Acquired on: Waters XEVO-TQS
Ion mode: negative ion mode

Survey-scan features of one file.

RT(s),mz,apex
538,848.330,1.8e7
538,310.544,1.8e7
538,326.807,1.8e7
538,848.650,1.8e7
538,135.410,1.7e7
538,849.674,1.6e7
538,849.098,1.6e7
538,848.970,1.6e7
538,849.738,1.3e7
538,833.542,1.3e7
538,849.034,1.3e7
540,310.992,1.3e8
540,324.887,1.3e8
540,311.120,1.2e8
540,310.800,1.1e8
540,311.440,9.9e7
540,311.568,9.4e7
540,311.632,7.9e7
540,310.672,7.3e7
540,61.955,7.2e7
540,61.891,7.0e7
540,62.083,6.6e7
540,62.147,6.2e7
540,311.697,5.9e7
540,136.243,5.9e7
540,135.667,5.7e7
540,62.211,5.1e7
540,136.307,4.9e7
540,311.761,4.5e7
540,62.275,4.2e7
540,832.326,4.0e7
540,155.967,3.9e7
540,297.226,3.9e7
540,832.454,3.9e7
540,297.290,3.8e7
540,296.906,3.7e7
540,832.646,3.6e7
540,297.162,3.6e7
540,297.418,3.4e7
540,832.582,3.4e7
540,311.825,3.4e7
540,157.952,3.2e7
540,157.696,3.1e7
540,311.889,3.0e7
540,157.504,3.0e7
540,312.273,2.7e7
540,157.440,2.7e7
540,312.337,2.6e7
540,312.401,2.6e7
540,155.390,2.5e7
540,312.209,2.2e7
540,156.287,2.0e7
540,832.966,2.0e7
540,340.254,1.9e7
540,833.286,1.9e7
540,849.418,1.8e7
540,155.326,1.8e7
540,297.738,1.7e7
540,61.379,1.7e7
540,340.446,1.7e7
540,340.574,1.6e7
540,297.802,1.6e7
540,849.546,1.5e7
540,848.202,1.5e7
540,849.482,1.5e7
540,146.937,1.5e7
540,147.130,1.5e7
540,147.065,1.4e7
540,845.257,1.3e7
540,340.766,1.3e7
540,848.138,1.3e7
540,159.937,1.3e7
540,850.251,1.3e7
540,845.449,1.2e7
542,325.207,1.3e8
542,325.143,1.3e8
542,325.079,1.3e8
542,325.335,1.2e8
542,311.056,1.2e8
542,324.759,1.2e8
542,325.527,1.2e8
542,325.591,1.1e8
542,325.655,9.7e7
542,311.504,9.5e7
542,324.695,9.1e7
542,325.719,8.4e7
542,339.165,8.3e7
542,339.293,8.1e7
542,339.357,7.2e7
542,168.838,7.1e7
542,61.827,7.1e7
542,168.902,6.9e7
542,339.549,6.6e7
542,135.923,6.5e7
542,136.179,6.3e7
542,339.677,5.7e7
542,135.603,5.3e7
542,325.847,4.9e7
542,135.539,4.4e7
542,831.173,4.3e7
542,61.507,4.3e7
542,326.167,4.1e7
542,325.911,3.9e7
542,297.098,3.9e7
542,296.970,3.8e7
542,297.482,3.7e7
542,297.354,3.7e7
542,156.159,3.5e7
542,326.231,3.5e7
542,326.551,3.4e7
542,157.888,3.4e7
542,136.371,3.4e7
542,297.546,3.4e7
542,296.841,3.2e7
542,157.760,3.1e7
542,832.710,3.1e7
542,157.568,3.0e7
542,61.443,2.8e7
542,297.610,2.8e7
542,326.615,2.7e7
542,340.126,2.4e7
542,326.679,2.3e7
542,312.529,2.3e7
542,169.479,2.3e7
542,62.339,2.3e7
542,297.674,2.2e7
542,340.318,2.0e7
542,326.871,1.7e7
542,324.566,1.7e7
542,849.226,1.7e7
542,848.714,1.6e7
542,849.290,1.6e7
542,833.414,1.5e7
542,136.499,1.4e7
542,147.001,1.3e7
544,324.951,1.3e8
544,325.271,1.3e8
544,325.463,1.2e8
544,325.399,1.2e8
544,324.823,1.2e8
544,310.928,1.2e8
544,311.184,1.1e8
544,310.864,1.1e8
544,310.736,8.9e7
544,339.229,8.8e7
544,339.037,8.7e7
544,338.973,8.6e7
544,338.909,8.5e7
544,338.845,8.0e7
544,339.101,7.9e7
544,338.781,7.9e7
544,61.699,7.2e7
544,61.763,7.2e7
544,62.019,6.8e7
544,339.485,6.7e7
544,339.421,6.7e7
544,61.635,6.7e7
544,136.051,6.4e7
544,135.987,6.4e7
544,338.717,6.3e7
544,169.287,6.3e7
544,135.731,6.2e7
544,135.859,6.1e7
544,325.783,6.1e7
544,136.115,6.1e7
544,135.795,5.9e7
544,339.613,5.4e7
544,61.571,5.4e7
544,324.630,5.0e7
544,831.813,4.8e7
544,831.877,4.7e7
544,339.741,4.4e7
544,297.034,4.4e7
544,155.903,4.1e7
544,831.941,4.0e7
544,135.474,3.9e7
544,326.103,3.8e7
544,326.039,3.8e7
544,832.134,3.8e7
544,832.390,3.8e7
544,339.805,3.8e7
544,156.031,3.6e7
544,325.975,3.3e7
544,339.869,3.1e7
544,326.295,3.1e7
544,338.653,3.1e7
544,326.359,3.0e7
544,339.933,3.0e7
544,296.777,3.0e7
544,312.017,2.9e7
544,326.487,2.8e7
544,311.953,2.8e7
544,136.435,2.7e7
544,339.997,2.7e7
544,326.743,2.7e7
544,832.838,2.5e7
544,312.145,2.4e7
544,832.902,2.3e7
544,312.657,2.3e7
544,340.061,2.2e7
544,833.222,2.1e7
544,833.158,2.1e7
544,833.094,1.9e7
544,848.266,1.9e7
544,340.382,1.9e7
544,340.189,1.9e7
544,135.282,1.8e7
544,833.350,1.8e7
544,326.936,1.8e7
544,158.272,1.8e7
544,848.394,1.6e7
544,849.162,1.6e7
544,849.354,1.6e7
544,327.000,1.6e7
544,833.478,1.6e7
544,327.064,1.5e7
544,146.617,1.5e7
544,340.638,1.5e7
544,848.842,1.4e7
544,135.346,1.3e7
544,146.553,1.3e7
544,327.384,1.3e7
544,833.606,1.2e7
544,340.958,1.2e7
547,831.685,5.1e7
547,831.237,4.9e7
547,832.198,4.5e7
547,832.262,4.0e7
547,832.518,3.7e7
547,832.069,3.5e7
547,326.423,2.7e7
547,848.778,1.6e7
547,327.192,1.4e7
549,848.458,1.8e7
549,223.397,1.2e7
551,831.557,5.6e7
551,831.301,5.2e7
551,831.621,5.2e7
551,831.749,4.9e7
551,831.429,4.8e7
551,831.045,2.5e7
551,845.385,1.3e7
551,845.513,1.3e7
553,831.493,5.7e7
553,831.365,5.4e7
553,832.774,2.9e7
553,223.333,1.3e7
555,223.717,1.4e7
555,223.845,1.4e7
555,224.037,1.3e7
555,223.973,1.3e7
559,137.139,1.4e7
561,135.026,3.7e7
561,133.041,3.3e7
561,132.721,3.1e7
561,132.785,3.1e7
561,134.770,3.0e7
561,132.849,3.0e7
561,135.154,3.0e7
561,134.898,2.9e7
561,132.913,2.9e7
561,134.514,2.9e7
561,132.657,2.9e7
561,132.977,2.9e7
561,134.642,2.8e7
561,133.233,2.6e7
561,134.578,2.6e7
561,133.105,2.6e7
561,134.450,2.5e7
561,132.529,2.4e7
561,133.169,2.4e7
561,135.218,2.3e7
561,132.465,2.0e7
561,132.401,2.0e7
561,134.386,2.0e7
561,136.883,1.5e7
561,136.691,1.4e7
561,136.563,1.3e7
561,137.075,1.3e7
561,137.204,1.3e7
561,136.819,1.3e7
563,134.962,3.2e7
563,134.834,3.2e7
563,132.593,3.0e7
563,134.706,2.8e7
563,135.090,2.8e7
563,232.874,1.6e7
563,135.282,1.5e7
563,232.681,1.5e7
563,232.745,1.4e7
563,232.425,1.4e7
563,233.130,1.4e7
563,234.731,1.4e7
563,136.947,1.3e7
563,232.938,1.3e7
565,232.489,2.0e7
565,232.553,1.9e7
565,232.617,1.7e7
565,233.002,1.5e7
565,233.066,1.4e7
565,234.666,1.3e7
565,234.795,1.3e7
565,133.297,1.3e7
567,58.881,2.0e7
567,59.009,2.0e7
567,58.753,1.8e7
567,232.809,1.5e7
567,58.561,1.3e7
583,58.689,2.8e7
583,58.625,2.3e7
583,58.497,1.3e7
585,59.265,2.5e7
587,59.073,3.7e7
587,59.009,3.5e7
587,59.137,3.2e7
587,58.881,3.2e7
587,58.945,2.9e7
587,59.201,2.6e7
587,59.329,1.7e7
589,58.753,2.9e7
